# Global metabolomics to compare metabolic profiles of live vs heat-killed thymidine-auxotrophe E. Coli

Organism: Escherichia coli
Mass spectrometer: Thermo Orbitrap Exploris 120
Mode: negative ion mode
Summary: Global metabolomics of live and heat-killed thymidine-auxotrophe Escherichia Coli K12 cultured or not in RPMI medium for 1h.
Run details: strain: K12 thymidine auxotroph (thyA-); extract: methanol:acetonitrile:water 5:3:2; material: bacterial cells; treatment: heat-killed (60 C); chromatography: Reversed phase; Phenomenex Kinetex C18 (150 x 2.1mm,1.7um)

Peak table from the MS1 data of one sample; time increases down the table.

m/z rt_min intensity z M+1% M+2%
240.907 3.79 5.0e5 - - -
256.922 3.79 4.8e5 - - -
392.824 3.79 4.6e5 1 23 57
198.897 3.79 3.9e5 - - -
376.856 3.79 3.4e5 1 30 -
354.861 3.79 3.2e5 1 20 -
316.889 3.79 2.9e5 1 25 -
552.771 3.79 2.4e5 1 37 56
291.903 3.79 2.4e5 - - -
294.896 3.79 2.4e5 - - -
310.855 3.79 2.3e5 - - -
440.814 3.79 2.2e5 1 42 97
356.848 3.79 2.2e5 1 32 78
309.856 3.79 2.2e5 - - -
178.859 3.79 2.0e5 - - -
532.764 3.79 1.3e5 1 33 82
311.856 3.79 1.2e5 - - -
182.862 3.79 1.2e5 - - -
278.784 3.79 1.1e5 - - -
575.104 3.79 1.1e5 1 37 48
277.785 3.79 1.1e5 - - -
177.949 3.79 1.0e5 - - -
516.795 3.79 8.7e4 - - -
257.922 3.79 7.5e4 - - -
573.103 3.79 7.4e4 - - -
329.288 3.79 7.4e4 - - -
580.753 3.79 6.9e4 - - -
434.826 3.79 5.4e4 - - -
212.926 3.80 2.4e5 - - -
390.829 3.80 1.9e5 1 24 -
174.861 3.80 1.8e5 - - -
472.798 3.80 1.7e5 1 38 -
308.855 3.80 1.6e5 - - -
293.900 3.80 1.2e5 - - -
179.860 3.80 1.1e5 - - -
234.920 3.80 1.1e5 - - -
352.865 3.80 9.6e4 - - -
182.857 3.80 9.5e4 - - -
259.917 3.80 9.1e4 - - -
269.212 3.80 8.9e4 - - -
252.838 3.80 8.7e4 - - -
179.857 3.80 8.0e4 - - -
282.787 3.80 7.4e4 - - -
144.977 3.80 7.0e4 - - -
241.907 3.80 6.4e4 - - -
254.836 3.80 5.9e4 - - -
228.991 3.80 5.8e4 - - -
514.798 3.80 5.6e4 - - -
199.805 3.80 1.9e5 - - -
550.775 3.80 1.4e5 1 34 -
185.155 3.80 1.1e5 - - -
164.889 3.80 8.6e4 - - -
162.889 3.80 6.5e4 - - -
357.023 3.80 6.5e4 - - -
296.883 3.80 5.7e4 - - -
94.981 3.81 5.4e5 - - -
354.852 3.81 5.0e5 1 26 -
237.916 3.81 3.8e5 1 11 -
254.927 3.81 3.7e5 - - -
197.808 3.81 3.7e5 - - -
195.811 3.81 3.0e5 - - -
241.217 3.81 1.7e5 - - -
470.802 3.81 6.4e4 - - -
76.970 3.81 6.4e4 - - -
372.862 3.81 1.7e5 1 29 75
294.831 3.81 1.7e5 - - -
213.880 3.81 7.1e4 - - -
314.893 3.81 6.7e4 - - -
352.856 3.82 3.3e5 1 28 -
257.819 3.82 1.2e5 - - -
217.854 3.82 1.2e5 - - -
143.916 3.82 7.2e4 - - -
297.244 3.82 6.5e4 - - -
150.890 3.82 1.1e5 - - -
177.903 3.82 6.2e4 - - -
96.970 3.82 6.1e5 - - -
216.854 3.82 5.1e5 - - -
199.170 3.82 1.5e5 - - -
98.967 3.82 1.5e5 - - -
191.020 3.82 1.1e5 - - -
343.798 3.82 6.5e4 - - -
255.822 3.83 1.2e5 - - -
98.025 3.83 5.8e4 - - -
154.928 3.83 6.4e4 - - -
219.106 3.83 6.2e4 - - -
196.895 3.84 9.1e4 - - -
161.100 3.84 3.5e5 1 10 -
295.831 3.84 5.7e4 - - -
336.796 3.85 3.4e5 - - -
213.186 3.85 9.9e4 - - -
337.797 3.85 6.0e5 - - -
334.798 3.85 5.0e5 - - -
339.796 3.85 3.9e5 - - -
227.202 3.85 2.4e5 - - -
466.883 3.85 7.9e4 - - -
338.795 3.86 6.8e5 - - -
256.902 3.86 1.2e5 - - -
176.936 3.86 1.2e5 - - -
176.884 3.86 6.9e4 - - -
463.883 3.86 6.6e4 - - -
94.925 3.86 4.7e5 - - -
117.929 3.86 5.4e5 1 9 -
78.959 3.86 1.2e5 - - -
92.928 3.87 6.8e5 - - -
335.797 3.87 7.9e4 - - -
464.882 3.87 6.4e4 - - -
460.884 3.88 6.1e4 - - -
174.887 3.88 1.9e5 - - -
156.895 3.89 2.5e5 - - -
238.870 3.91 4.3e5 - - -
120.032 3.91 3.8e5 - - -
106.041 3.91 2.3e5 - - -
94.925 3.91 4.6e5 - - -
196.904 3.91 6.5e4 - - -
384.968 3.91 6.3e4 - - -
339.003 3.92 1.6e5 - - -
196.869 3.92 5.8e4 - - -
94.981 3.92 3.8e5 - - -
274.879 3.92 2.4e5 - - -
350.861 3.92 5.5e4 - - -
106.041 3.93 1.3e5 - - -
74.962 3.93 9.7e4 - - -
94.981 3.94 3.5e5 - - -
280.895 3.94 5.8e4 - - -
119.947 3.94 1.2e5 - - -
272.883 3.95 6.0e5 - - -
195.906 3.95 5.6e5 1 10 -
120.032 3.95 3.8e5 - - -
176.895 3.95 6.4e4 - - -
99.006 3.95 2.5e5 - - -
127.001 3.95 4.9e5 1 5 -
94.925 3.95 3.5e5 - - -
273.883 3.95 1.2e5 - - -
222.937 3.95 1.0e5 - - -
118.970 3.96 9.7e4 - - -
181.009 3.96 6.4e4 - - -
162.893 3.97 6.0e5 - - -
94.981 3.97 3.0e5 - - -
120.032 3.97 3.3e5 - - -
192.911 3.97 2.1e5 - - -
126.965 3.99 6.0e5 - - -
89.024 4.00 2.2e5 - - -
99.006 4.00 1.9e5 - - -
117.929 4.00 5.2e5 - - -
160.893 4.00 4.1e5 - - -
120.032 4.01 3.6e5 - - -
103.040 4.01 1.9e5 - - -
162.893 4.02 6.1e5 - - -
161.894 4.02 2.4e5 - - -
126.965 4.03 5.6e5 - - -
304.940 4.03 5.8e4 - - -
127.001 4.03 4.3e5 - - -
160.893 4.03 4.2e5 - - -
94.981 4.03 2.4e5 - - -
162.893 4.04 6.2e5 - - -
238.870 4.04 3.8e5 - - -
118.927 4.04 1.5e5 - - -
135.895 4.04 3.9e5 - - -
161.894 4.04 2.4e5 - - -
103.040 4.05 2.0e5 - - -
256.846 4.05 1.1e5 - - -
98.972 4.06 2.0e5 - - -
161.894 4.06 2.7e5 - - -
162.893 4.07 6.8e5 - - -
126.965 4.07 6.1e5 - - -
159.894 4.07 4.4e5 - - -
89.024 4.07 1.9e5 - - -
160.893 4.08 4.7e5 - - -
96.970 4.08 2.2e5 - - -
94.981 4.09 2.4e5 - - -
126.965 4.09 5.8e5 - - -
98.972 4.09 1.6e5 - - -
162.893 4.10 7.3e5 - - -
161.894 4.11 3.3e5 - - -
106.041 4.11 1.4e5 - - -
160.893 4.12 5.1e5 - - -
159.894 4.12 4.6e5 - - -
89.024 4.12 1.9e5 - - -
109.041 4.12 6.9e4 - - -
156.895 4.13 4.3e5 - - -
83.025 4.13 2.7e5 - - -
162.893 4.13 7.2e5 - - -
94.981 4.13 2.2e5 - - -
135.895 4.13 2.6e5 - - -
96.970 4.13 2.2e5 - - -
342.798 4.14 1.4e5 - - -
159.894 4.15 5.0e5 - - -
136.892 4.16 6.7e5 - - -
89.024 4.16 1.8e5 - - -
98.972 4.17 1.4e5 - - -
160.893 4.17 5.3e5 - - -
159.894 4.17 5.1e5 - - -
96.970 4.17 2.0e5 - - -
126.965 4.18 6.0e5 - - -
103.040 4.18 2.0e5 - - -
93.021 4.18 1.6e5 - - -
121.030 4.18 9.2e4 - - -
116.930 4.18 7.6e4 - - -
161.894 4.18 3.0e5 - - -
112.986 4.18 1.7e5 - - -
136.892 4.19 6.8e5 - - -
135.895 4.19 2.6e5 - - -
94.981 4.19 2.1e5 - - -
160.893 4.19 5.4e5 - - -
166.994 4.19 1.4e5 - - -
112.986 4.20 1.8e5 - - -
94.981 4.21 2.2e5 - - -
141.017 4.22 7.2e5 - - -
66.010 4.22 1.7e5 - - -
234.872 4.22 4.2e5 - - -
109.041 4.22 9.3e4 - - -
89.024 4.22 1.9e5 - - -
127.001 4.23 3.8e5 - - -
98.972 4.23 1.2e5 - - -
159.894 4.23 5.3e5 - - -
66.010 4.23 1.6e5 - - -
103.040 4.24 1.9e5 - - -
126.965 4.25 5.7e5 - - -
117.929 4.26 3.7e5 - - -
112.986 4.26 1.7e5 - - -
341.796 4.26 6.6e4 - - -
136.892 4.26 5.3e5 - - -
339.796 4.26 1.8e5 - - -
159.894 4.27 5.2e5 - - -
234.872 4.27 4.2e5 - - -
93.021 4.27 1.4e5 - - -
121.030 4.27 9.3e4 - - -
89.024 4.27 1.9e5 - - -
160.893 4.28 5.8e5 - - -
83.025 4.28 3.9e5 - - -
68.014 4.28 1.7e5 - - -
109.041 4.28 9.0e4 - - -
97.041 4.28 5.6e4 - - -
156.895 4.29 4.9e5 - - -
112.986 4.29 1.8e5 - - -
172.958 4.29 1.1e5 - - -
93.021 4.30 1.5e5 - - -
141.017 4.30 6.6e5 - - -
94.981 4.30 2.0e5 - - -
234.872 4.31 4.1e5 - - -
117.929 4.31 3.6e5 - - -
334.798 4.31 2.3e5 - - -
112.986 4.31 1.8e5 - - -
103.040 4.31 1.7e5 - - -
160.893 4.32 5.7e5 - - -
238.870 4.32 5.2e5 - - -
239.871 4.32 2.8e5 - - -
127.001 4.32 3.6e5 - - -
89.024 4.33 1.8e5 - - -
161.894 4.33 3.5e5 - - -
121.030 4.33 9.5e4 - - -
120.032 4.35 4.0e5 - - -
159.894 4.35 5.3e5 - - -
103.040 4.35 1.9e5 - - -
121.030 4.35 1.0e5 - - -
160.893 4.36 5.8e5 - - -
126.965 4.36 5.8e5 - - -
127.001 4.36 3.6e5 - - -
158.893 4.36 3.2e5 - - -
112.986 4.38 1.9e5 - - -
126.965 4.38 5.6e5 - - -
89.024 4.38 2.1e5 - - -
109.041 4.38 9.6e4 - - -
98.025 4.38 8.3e4 - - -
156.895 4.39 5.0e5 - - -
239.871 4.39 2.6e5 - - -
160.893 4.40 5.6e5 - - -
103.040 4.40 1.7e5 - - -
192.911 4.40 1.2e5 - - -
121.030 4.40 8.6e4 - - -
98.025 4.40 8.6e4 - - -
141.017 4.42 6.5e5 - - -
120.032 4.42 3.4e5 - - -
117.929 4.42 3.2e5 - - -
121.030 4.43 8.7e4 - - -
141.017 4.43 6.2e5 - - -
159.894 4.43 5.2e5 - - -
103.040 4.44 1.8e5 - - -
112.986 4.44 1.7e5 - - -
101.024 4.44 1.4e5 - - -
160.893 4.44 5.6e5 - - -
161.894 4.44 3.2e5 - - -
89.024 4.44 1.8e5 - - -
93.021 4.44 1.7e5 - - -
117.929 4.45 3.1e5 - - -
234.872 4.45 4.1e5 - - -
121.030 4.45 8.9e4 1 17 -
117.929 4.46 3.0e5 - - -
103.040 4.46 1.7e5 - - -
126.965 4.47 6.2e5 - - -
160.893 4.47 5.4e5 1 1 -
89.024 4.47 1.8e5 - - -
159.894 4.51 5.2e5 - - -
120.032 4.51 3.7e5 - - -
117.929 4.51 3.0e5 - - -
83.025 4.52 3.6e5 - - -
109.041 4.52 7.5e4 - - -
141.017 4.52 6.3e5 - - -
103.040 4.53 1.7e5 - - -
120.032 4.53 3.9e5 - - -
127.001 4.53 3.6e5 - - -
158.893 4.54 2.9e5 - - -
66.010 4.54 1.7e5 - - -
160.893 4.54 5.0e5 - - -
238.870 4.54 4.3e5 - - -
101.024 4.54 1.3e5 - - -
121.030 4.54 9.4e4 - - -
112.986 4.55 1.8e5 - - -
68.014 4.55 1.5e5 - - -
161.894 4.55 3.2e5 - - -
98.025 4.55 9.3e4 - - -
162.893 4.56 7.4e5 - - -
127.001 4.56 3.4e5 - - -
117.929 4.57 3.3e5 - - -
103.040 4.57 1.8e5 - - -
83.025 4.58 3.2e5 - - -
68.014 4.58 1.6e5 - - -
117.929 4.59 3.0e5 - - -
103.040 4.59 1.7e5 - - -
89.024 4.59 1.6e5 - - -
162.893 4.59 7.3e5 - - -
136.892 4.59 3.7e5 - - -
112.986 4.60 2.0e5 - - -
98.025 4.60 8.0e4 - - -
160.893 4.61 5.0e5 - - -
159.894 4.62 4.5e5 - - -
117.929 4.62 2.8e5 - - -
160.893 4.62 4.9e5 - - -
89.024 4.62 1.6e5 - - -
162.893 4.63 7.3e5 - - -
89.024 4.64 1.7e5 - - -
161.894 4.65 2.7e5 - - -
141.017 4.65 5.7e5 - - -
159.894 4.65 4.7e5 - - -
127.001 4.66 3.6e5 - - -
83.025 4.66 3.2e5 - - -
101.024 4.66 1.2e5 - - -
118.927 4.66 7.9e4 - - -
120.032 4.66 3.7e5 - - -
117.929 4.66 2.9e5 - - -
103.040 4.67 1.8e5 - - -
98.025 4.67 9.6e4 - - -
234.872 4.68 3.3e5 - - -
127.001 4.68 3.5e5 - - -
161.894 4.68 2.8e5 - - -
112.986 4.68 2.0e5 - - -
120.032 4.68 3.6e5 - - -
98.025 4.69 8.5e4 - - -
68.014 4.69 1.7e5 - - -
121.030 4.69 8.4e4 - - -
118.927 4.69 8.3e4 - - -
136.892 4.70 3.7e5 - - -
126.965 4.70 5.6e5 - - -
234.872 4.70 3.2e5 - - -
112.015 4.70 9.6e4 - - -
89.024 4.71 1.7e5 - - -
160.893 4.71 4.6e5 - - -
120.032 4.71 3.6e5 - - -
161.894 4.72 2.8e5 - - -
160.893 4.73 4.5e5 - - -
127.001 4.73 3.4e5 - - -
136.892 4.74 5.1e5 - - -
135.895 4.74 1.8e5 1 4 -
159.894 4.74 4.3e5 - - -
161.894 4.75 2.6e5 - - -
89.024 4.76 1.6e5 - - -
234.872 4.77 2.9e5 - - -
161.894 4.77 2.6e5 - - -
109.041 4.77 5.4e4 - - -
121.030 4.77 8.0e4 - - -
162.893 4.78 6.4e5 - - -
127.001 4.78 3.2e5 - - -
101.024 4.78 1.3e5 - - -
161.894 4.79 2.6e5 - - -
103.040 4.79 1.8e5 - - -
127.001 4.80 3.4e5 - - -
112.986 4.81 1.8e5 - - -
162.893 4.81 6.5e5 - - -
234.872 4.81 2.7e5 - - -
156.895 4.82 3.2e5 - - -
98.025 4.82 9.5e4 - - -
109.041 4.82 6.8e4 - - -
136.892 4.83 4.4e5 - - -
160.893 4.83 4.3e5 - - -
162.893 4.84 5.7e5 - - -
238.870 4.84 3.0e5 - - -
118.016 4.84 6.6e4 - - -
162.893 4.86 6.2e5 - - -
159.894 4.86 4.3e5 - - -
120.032 4.86 3.8e5 - - -
117.929 4.86 2.7e5 - - -
127.001 4.86 3.4e5 - - -
89.024 4.86 1.7e5 - - -
121.030 4.86 8.9e4 - - -
141.017 4.86 5.3e5 - - -
136.892 4.87 3.4e5 - - -
160.893 4.87 4.1e5 - - -
161.894 4.87 2.4e5 - - -
109.041 4.88 6.3e4 - - -
162.893 4.89 5.7e5 - - -
